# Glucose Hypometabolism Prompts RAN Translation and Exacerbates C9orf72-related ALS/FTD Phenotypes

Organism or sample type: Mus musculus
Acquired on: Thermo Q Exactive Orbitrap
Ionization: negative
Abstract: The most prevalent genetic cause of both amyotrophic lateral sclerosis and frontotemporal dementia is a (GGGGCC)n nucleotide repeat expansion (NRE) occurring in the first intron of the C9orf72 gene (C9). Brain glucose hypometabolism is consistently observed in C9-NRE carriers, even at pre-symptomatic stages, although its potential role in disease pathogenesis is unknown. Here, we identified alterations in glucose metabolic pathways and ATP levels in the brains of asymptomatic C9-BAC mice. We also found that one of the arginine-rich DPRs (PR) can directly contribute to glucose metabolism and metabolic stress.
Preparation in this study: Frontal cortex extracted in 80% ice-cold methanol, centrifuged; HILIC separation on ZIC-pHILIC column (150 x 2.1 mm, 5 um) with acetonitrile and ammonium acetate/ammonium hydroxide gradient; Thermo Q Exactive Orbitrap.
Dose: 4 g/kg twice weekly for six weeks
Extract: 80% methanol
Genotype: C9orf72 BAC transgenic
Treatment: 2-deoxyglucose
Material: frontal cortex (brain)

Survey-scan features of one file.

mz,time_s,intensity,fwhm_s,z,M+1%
179.014,603,4.8e4,28,-,-
223.020,603,4.6e4,12,-,-
382.995,603,4.5e4,7,-,-
300.039,603,4.4e4,25,-,-
119.039,603,3.3e4,11,-,-
167.013,603,3.2e4,7,-,-
288.909,603,3.0e4,6,-,-
464.949,603,2.6e4,7,-,-
208.934,604,2.9e5,17,-,-
210.931,604,1.3e5,17,-,-
161.009,604,1.2e5,24,-,-
419.008,604,1.2e5,7,-,-
191.067,604,1.1e5,11,-,-
496.985,604,9.6e4,6,-,-
174.954,604,9.1e4,18,-,-
401.057,604,7.9e4,12,-,-
364.984,604,7.8e4,9,-,-
381.031,604,7.6e4,16,-,-
313.931,604,7.4e4,16,-,-
442.962,604,6.6e4,7,-,-
272.883,604,5.5e4,7,-,-
98.967,604,4.6e4,30,-,-
292.945,604,4.4e4,10,-,-
440.946,604,4.1e4,6,-,-
132.982,604,3.3e4,21,-,-
209.934,604,3.0e4,17,-,-
435.054,604,2.6e4,5,-,-
168.066,604,2.6e4,55,-,-
234.976,604,2.5e4,13,-,-
126.056,604,2.4e4,31,-,-
113.061,604,2.3e4,12,-,-
258.921,604,2.3e4,11,-,-
155.008,604,2.2e4,9,-,-
437.070,605,1.8e5,9,-,-
587.159,605,8.9e4,6,-,-
477.145,605,5.9e4,9,-,-
376.136,605,5.2e4,11,-,-
320.092,605,5.0e4,11,-,-
397.004,605,4.9e4,5,-,-
195.905,605,3.4e4,15,-,-
215.056,605,3.1e4,21,-,-
112.023,605,2.8e4,10,-,-
138.031,605,2.6e4,7,-,-
96.987,605,2.4e4,16,-,-
212.835,605,2.3e4,8,-,-
218.030,605,2.2e4,15,-,-
170.997,606,2.3e5,32,-,-
375.949,606,2.3e5,6,-,-
216.087,606,1.9e5,11,-,-
149.045,606,1.5e5,10,-,-
313.112,606,1.5e5,11,-,-
533.135,606,5.5e4,6,-,-
229.996,606,4.7e4,28,-,-
120.012,606,4.2e4,22,-,-
345.023,606,4.1e4,6,-,-
138.056,606,2.6e4,28,-,-
256.991,606,2.6e4,13,-,-
303.058,606,2.1e4,5,-,-
341.108,607,2.7e5,11,1,16
298.971,607,1.5e5,7,-,-
365.135,607,1.1e5,11,1,23
279.076,607,8.7e4,7,-,-
439.054,607,6.9e4,4,-,-
404.104,607,5.3e4,6,-,-
370.057,607,4.2e4,7,-,-
139.051,607,3.8e4,118,-,-
299.969,609,1.6e5,6,-,-
487.177,609,1.4e5,10,1,23
245.114,609,1.1e5,7,-,-
152.996,609,1.1e5,11,-,-
125.900,609,9.4e4,11,-,-
336.105,609,8.9e4,10,-,-
418.000,609,7.5e4,6,-,-
360.087,609,6.7e4,18,-,-
202.072,609,6.6e4,8,-,-
306.076,609,6.1e4,30,-,-
218.078,609,5.0e4,10,-,-
89.003,609,4.2e4,7,-,-
129.092,609,3.6e4,34,-,-
257.078,609,3.6e4,8,-,-
419.956,609,2.9e4,5,-,-
157.061,609,2.3e4,30,-,-
128.071,609,2.0e4,11,-,-
156.998,610,1.2e5,157,-,-
646.047,610,9.8e4,14,-,-
372.970,610,8.5e4,11,-,-
161.056,610,7.2e4,8,-,-
318.038,610,5.0e4,30,-,-
303.051,610,4.8e4,15,-,-
214.832,610,4.0e4,11,-,-
88.988,610,3.8e4,31,-,-
188.104,610,3.4e4,5,-,-
521.032,611,1.5e5,24,-,-
181.038,611,1.0e5,17,-,-
124.197,611,8.5e4,5,-,-
401.946,611,8.1e4,6,-,-
174.088,611,7.3e4,12,-,-
170.046,611,5.8e4,19,-,-
896.075,611,3.8e4,7,-,-
109.041,612,3.1e5,21,-,-
